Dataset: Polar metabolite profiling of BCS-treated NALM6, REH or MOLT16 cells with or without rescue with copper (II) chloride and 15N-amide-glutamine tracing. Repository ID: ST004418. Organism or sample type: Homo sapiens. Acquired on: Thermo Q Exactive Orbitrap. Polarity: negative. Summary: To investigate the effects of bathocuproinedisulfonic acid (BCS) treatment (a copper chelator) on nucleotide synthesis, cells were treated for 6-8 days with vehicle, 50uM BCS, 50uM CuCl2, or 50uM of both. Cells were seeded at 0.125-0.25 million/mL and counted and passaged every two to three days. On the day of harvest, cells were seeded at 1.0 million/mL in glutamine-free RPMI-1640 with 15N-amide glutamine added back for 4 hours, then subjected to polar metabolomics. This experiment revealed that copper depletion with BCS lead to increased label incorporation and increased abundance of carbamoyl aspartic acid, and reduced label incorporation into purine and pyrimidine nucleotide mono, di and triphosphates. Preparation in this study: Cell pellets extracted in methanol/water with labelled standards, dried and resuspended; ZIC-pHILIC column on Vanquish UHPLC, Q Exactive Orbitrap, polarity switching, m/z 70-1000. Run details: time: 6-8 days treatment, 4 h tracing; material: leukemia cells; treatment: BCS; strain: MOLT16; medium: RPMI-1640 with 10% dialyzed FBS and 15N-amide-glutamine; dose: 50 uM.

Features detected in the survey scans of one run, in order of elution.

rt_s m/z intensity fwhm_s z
588 461.075 3.4e5 4 -
588 181.063 3.2e5 9 -
588 261.063 3.2e5 4 -
588 408.048 3.0e5 4 -
588 283.265 2.7e5 4 -
588 489.070 2.5e5 4 -
588 293.177 2.3e5 4 -
588 189.005 2.3e5 9 -
588 293.052 2.3e5 4 -
588 405.069 2.2e5 4 -
588 169.016 1.9e5 9 -
588 255.063 1.9e5 6 -
588 353.009 1.9e5 4 -
588 125.026 1.7e5 9 -
588 242.177 1.6e5 4 -
589 435.079 2.0e6 3 1
589 393.049 1.9e6 4 1
589 261.073 1.7e6 4 1
589 506.059 1.6e6 3 1
589 257.982 1.4e6 6 1
589 373.040 1.4e6 5 -
589 305.052 1.3e6 4 1
589 374.042 1.3e6 4 -
589 323.063 1.3e6 4 1
589 391.034 1.2e6 4 -
589 320.063 1.2e6 3 1
589 431.078 1.1e6 3 -
589 409.044 1.0e6 4 1
589 381.049 8.6e5 4 1
589 345.058 8.1e5 4 -
589 364.992 8.0e5 5 1
589 327.048 6.4e5 3 1
589 376.042 6.1e5 4 1
589 396.999 5.9e5 9 1
589 335.044 5.6e5 4 1
589 475.068 5.4e5 3 1
589 363.039 5.1e5 4 1
589 255.234 4.6e5 4 1
589 573.032 4.2e5 4 1
589 319.048 3.9e5 4 1
589 319.079 3.9e5 3 1
589 349.059 3.7e5 4 -
589 334.077 3.7e5 4 -
589 294.084 3.6e5 4 -
589 390.037 3.5e5 4 -
589 409.100 3.4e5 4 -
589 361.023 3.4e5 4 1
589 525.038 3.4e5 3 1
589 349.042 3.3e5 4 1
589 292.068 3.2e5 3 -
589 253.003 3.1e5 4 -
589 339.058 3.0e5 6 -
589 302.052 2.9e5 4 -
589 390.050 2.8e5 4 1
589 389.035 2.8e5 5 -
589 339.960 2.7e5 6 1
589 374.054 2.4e5 4 -
589 392.065 2.1e5 4 1
589 426.058 2.0e5 4 -
589 380.065 2.0e5 3 1
589 337.090 1.9e5 5 -
589 570.999 1.9e5 4 1
589 353.054 1.9e5 5 -
589 380.053 1.9e5 5 -
589 335.063 1.9e5 4 -
589 374.085 1.9e5 3 -
589 426.938 1.8e5 4 -
589 234.993 1.8e5 4 -
589 426.071 1.8e5 5 1
589 365.084 1.7e5 4 -
589 366.971 1.7e5 4 -
589 362.042 1.7e5 4 -
589 330.045 1.7e5 4 -
589 273.073 1.6e5 5 -
589 383.065 1.6e5 6 -
589 245.031 1.6e5 6 -
589 262.057 1.6e5 5 -
589 365.054 1.6e5 4 -
589 165.042 2.1e6 7 -
589 175.018 1.9e6 9 -
589 175.032 1.5e6 7 -
589 175.020 1.3e6 7 -
589 174.964 1.0e6 7 -
589 124.000 9.6e5 7 -
589 146.060 8.0e5 7 -
589 175.090 4.8e5 6 -
589 123.058 3.5e5 7 -
589 197.008 3.3e5 7 -
589 138.988 2.7e5 7 -
589 150.045 2.3e5 6 -
589 157.125 2.2e5 7 -
589 86.001 2.1e5 9 -
589 121.042 2.1e5 7 -
589 130.053 1.9e5 7 -
589 426.956 1.8e5 4 -
589 156.014 1.7e5 6 -
589 122.026 1.7e5 6 -
589 122.993 1.6e5 6 -
589 148.995 1.6e5 6 -
591 131.048 2.0e5 6 -
591 214.037 2.0e5 7 -
591 217.017 1.7e5 6 -
591 110.993 1.6e5 6 -
592 88.988 1.3e6 7 -
592 155.001 1.2e6 13 -
592 163.026 9.7e5 9 -
592 96.970 9.5e5 7 -
592 137.042 8.1e5 9 -
592 161.011 5.1e5 7 -
592 130.016 4.4e5 9 -
592 76.970 4.2e5 6 -
592 103.004 3.5e5 6 -
592 118.053 3.5e5 9 -
592 114.021 3.3e5 18 -
592 133.016 2.5e5 6 -
592 153.032 2.3e5 32 -
592 153.069 2.2e5 6 -
592 96.978 2.2e5 6 -
594 347.039 2.2e6 9 1
594 251.025 8.7e5 6 -
594 109.042 6.1e5 7 -
594 83.025 6.1e5 6 -
594 106.042 4.7e5 6 -
594 244.060 3.5e5 6 -
594 106.997 3.5e5 6 -
594 265.021 2.8e5 8 -
594 168.985 2.7e5 15 -
594 116.985 2.4e5 6 -
594 102.020 2.3e5 6 -
594 125.037 2.2e5 7 -
594 122.038 2.2e5 6 -
594 321.066 2.0e5 9 -
594 95.025 1.8e5 6 -
596 343.021 5.3e5 9 -
598 306.986 2.0e6 3 -
598 257.982 1.2e6 3 1
598 307.065 8.6e5 6 -
598 124.000 8.2e5 7 -
598 305.065 7.3e5 4 1
598 155.994 6.9e5 21 -
598 255.234 3.9e5 3 -
598 675.070 3.6e5 9 1
598 259.057 2.7e5 9 -
598 247.094 2.4e5 8 -
598 157.125 2.2e5 7 -
598 338.074 2.0e5 7 -
598 385.016 1.8e5 4 -
600 363.034 1.7e6 4 -
600 383.047 1.0e6 3 -
600 251.024 5.8e5 4 -
600 265.020 2.7e5 6 -
600 337.042 2.5e5 6 -
600 206.031 2.4e5 9 -
601 71.014 7.3e5 12 -
603 85.030 1.2e6 9 -
603 165.061 5.5e5 19 -
603 213.003 2.7e5 10 -
603 365.037 2.1e5 7 -
604 393.049 2.2e6 9 1
604 124.000 1.7e6 9 -
604 274.058 1.5e6 4 1
604 374.042 1.3e6 4 -
604 275.042 1.3e6 3 1
604 305.052 1.1e6 9 -
604 335.044 7.8e5 4 -
604 436.082 7.3e5 6 -
604 409.099 5.4e5 11 -
604 413.067 5.2e5 11 -
604 319.032 4.9e5 9 1
604 392.053 4.8e5 7 -
604 339.960 4.7e5 4 -
604 307.990 4.6e5 12 -
604 294.994 4.3e5 4 -
604 381.982 3.1e5 10 -
604 361.023 2.8e5 3 -
604 263.042 2.8e5 9 -
604 428.029 2.6e5 6 -
604 406.045 2.5e5 4 1
604 353.054 2.5e5 12 -
604 172.959 2.5e5 12 -
604 382.966 2.3e5 6 -
604 238.979 2.2e5 3 -
604 248.078 2.1e5 10 -
604 278.999 2.1e5 4 -
604 458.904 2.0e5 4 -
604 374.054 2.0e5 4 -
604 409.009 2.0e5 7 -
604 295.886 1.9e5 4 -
604 364.038 1.9e5 6 -
604 383.065 1.8e5 4 -
604 334.078 1.8e5 6 -
604 319.048 1.8e5 4 -
604 333.028 1.8e5 7 -
604 351.039 1.7e5 4 -
604 334.048 1.7e5 6 -
604 364.058 1.6e5 10 -
604 286.920 1.5e5 6 -
605 487.101 4.7e5 7 1
607 381.047 7.4e5 9 -
607 345.058 6.8e5 10 1
607 364.070 4.3e5 11 1
607 335.063 2.7e5 10 -
607 337.090 2.5e5 8 -
607 289.021 2.5e5 11 -
607 426.938 2.3e5 12 -
607 387.068 2.3e5 12 -
607 336.106 2.3e5 12 -
607 323.029 2.1e5 9 -
607 447.090 2.0e5 11 -
607 265.057 2.0e5 11 -
607 123.058 2.0e5 6 -
607 283.265 2.0e5 16 -
607 261.062 1.6e5 8 -
607 458.041 1.6e5 6 -
607 381.084 1.6e5 9 -
608 318.095 5.0e5 7 -
608 359.063 1.9e5 9 -
608 306.986 2.2e6 6 -
608 382.081 6.9e5 8 -
608 339.058 5.3e5 10 1
608 189.053 4.8e5 24 -
608 365.085 3.9e5 9 1
608 457.057 3.2e5 8 1
608 397.965 2.9e5 11 -
608 249.062 2.3e5 10 -
608 229.036 2.1e5 11 -
608 381.543 1.7e5 9 -
610 276.988 3.4e5 9 -
610 259.985 2.3e5 8 -
610 267.073 2.0e5 13 -
610 242.177 1.9e5 11 -
611 122.026 2.0e5 7 -
611 110.993 1.6e5 7 -
613 83.014 2.2e6 6 -
613 396.961 1.9e6 13 -
613 302.534 1.5e6 9 2
613 119.037 1.2e6 16 -
613 429.059 8.7e5 3 -
613 361.018 7.6e5 7 -
613 147.025 6.5e5 4 -
613 255.234 5.8e5 9 -
613 379.029 5.5e5 4 -
613 168.992 3.3e5 7 -
613 361.040 2.9e5 7 -
613 613.141 2.9e5 9 1
613 178.993 2.8e5 6 -
613 453.090 2.5e5 15 -
613 293.177 2.4e5 3 -
613 308.982 2.1e5 16 -
613 538.087 1.8e5 10 -
613 317.063 1.7e5 3 -
613 528.133 1.7e5 10 -
613 186.954 1.5e5 18 -
613 236.998 1.5e5 9 -
613 355.053 1.5e5 3 -
614 427.030 1.6e5 6 1
616 502.982 4.3e5 6 -
616 217.036 3.8e5 12 -
616 539.003 2.3e5 12 -
616 487.022 1.8e5 13 -
616 637.049 1.6e5 10 -
617 423.040 1.4e6 3 -
617 425.004 1.2e6 4 -
617 443.015 1.2e6 7 -
617 441.051 1.2e6 4 -
617 341.073 9.4e5 3 1
617 291.084 8.3e5 4 -
617 321.047 6.1e5 4 -
617 366.068 5.7e5 3 -
617 302.052 5.3e5 7 1
617 405.030 5.3e5 6 -
617 520.992 5.3e5 6 -
617 294.084 5.2e5 3 -
617 200.999 4.5e5 32 -
617 191.090 4.1e5 13 -
617 343.029 4.0e5 7 -
617 281.028 3.6e5 6 1
617 363.069 3.6e5 4 -
617 321.066 3.5e5 4 -
617 156.014 2.9e5 4 -
617 337.042 2.7e5 3 -
617 193.009 2.6e5 13 -
617 168.014 2.5e5 20 -
617 202.073 2.4e5 13 -
617 148.996 2.3e5 22 -
617 365.037 1.9e5 3 -
617 375.069 1.9e5 7 -
617 299.039 1.8e5 6 -
617 245.031 1.8e5 4 -
617 335.074 1.7e5 15 -
617 322.981 1.6e5 4 -
617 362.043 1.6e5 4 -
617 142.016 1.6e5 29 -
617 198.006 1.5e5 12 -
618 512.090 8.2e5 7 1
618 530.101 6.3e5 4 -
618 461.025 3.4e5 19 -
618 449.106 2.5e5 6 -
619 98.025 1.5e6 4 -
619 143.000 1.1e6 16 -
619 86.025 1.0e6 4 -
619 174.018 8.5e5 4 -
619 161.011 8.0e5 9 -
619 74.025 8.0e5 6 -
619 189.005 7.8e5 6 -
619 96.970 6.0e5 6 -
619 103.004 5.8e5 6 -
619 110.026 5.6e5 9 -
619 88.004 4.8e5 6 -
619 100.041 4.4e5 6 -
619 133.016 3.8e5 7 -
619 72.993 3.8e5 6 -
619 168.985 3.5e5 13 -
619 112.006 2.4e5 6 -
619 119.000 2.0e5 6 -
620 88.012 1.5e6 6 -
620 80.965 1.3e6 6 -
620 131.000 1.3e6 9 -
620 88.988 9.9e5 9 -
620 218.031 8.9e5 15 -
620 76.970 6.2e5 6 -
620 73.030 4.4e5 7 -
620 95.980 3.8e5 6 -
620 106.997 3.0e5 6 -
620 86.987 2.6e5 6 -
620 96.978 2.2e5 6 -
622 127.005 2.3e6 16 -
622 443.014 2.2e6 3 1
622 425.004 2.0e6 3 1
622 606.076 1.6e6 7 1
622 155.000 1.5e6 10 -
622 124.000 1.4e6 7 -
622 503.056 1.1e6 7 -
622 599.020 1.1e6 4 -
622 152.982 1.0e6 9 -
622 217.017 1.0e6 7 -
622 441.051 1.0e6 3 1
622 154.016 1.0e6 21 -
622 190.037 1.0e6 19 -
622 617.031 9.5e5 4 -
622 512.090 9.4e5 7 -
622 502.981 9.4e5 3 -
622 520.992 8.7e5 4 -
622 347.042 8.4e5 7 -
622 375.038 8.4e5 7 1
622 291.084 8.0e5 7 1
622 152.990 7.9e5 19 -
622 368.056 7.9e5 6 -
622 365.053 7.5e5 4 -
622 386.066 6.6e5 3 -
622 530.101 6.0e5 3 -
622 381.049 5.6e5 8 -
622 128.001 5.3e5 9 -
622 245.972 5.2e5 3 -
622 363.038 5.0e5 8 -
622 586.993 4.9e5 4 -
622 305.052 4.6e5 3 -
622 339.057 4.6e5 8 -
622 431.077 4.5e5 4 -
622 157.016 4.4e5 7 -
622 294.994 4.3e5 4 -
622 136.042 4.3e5 19 -
622 635.041 4.2e5 4 -
622 601.072 4.2e5 4 -
622 377.017 3.8e5 6 -
622 86.033 3.8e5 6 -
622 487.021 3.6e5 4 -
622 276.988 3.6e5 7 -
622 321.066 3.5e5 7 -
622 395.028 3.5e5 8 -
622 275.041 3.4e5 4 -
622 428.951 3.2e5 6 -
622 86.001 3.2e5 6 -
622 122.026 3.2e5 7 -
622 303.036 3.1e5 6 -
622 178.993 2.8e5 6 -
622 89.013 2.7e5 6 -
622 327.047 2.5e5 4 -
622 364.055 2.4e5 9 -
622 335.063 2.4e5 12 -
622 137.026 2.4e5 7 -
622 583.061 2.3e5 9 -
622 193.063 2.2e5 7 -
622 520.077 2.2e5 7 -
622 367.071 2.1e5 11 -
622 118.053 2.1e5 9 -
622 174.042 2.0e5 7 -
622 245.031 2.0e5 7 -
622 397.043 1.9e5 7 -
622 255.063 1.9e5 6 -
622 505.033 1.8e5 6 -
622 380.052 1.8e5 7 -
622 619.081 1.8e5 7 -
622 234.063 1.8e5 7 -
622 519.075 1.8e5 10 -
622 250.987 1.8e5 5 -
622 251.041 1.7e5 8 -
622 295.031 1.7e5 10 -
622 87.020 1.7e5 6 -
622 343.043 1.6e5 7 -
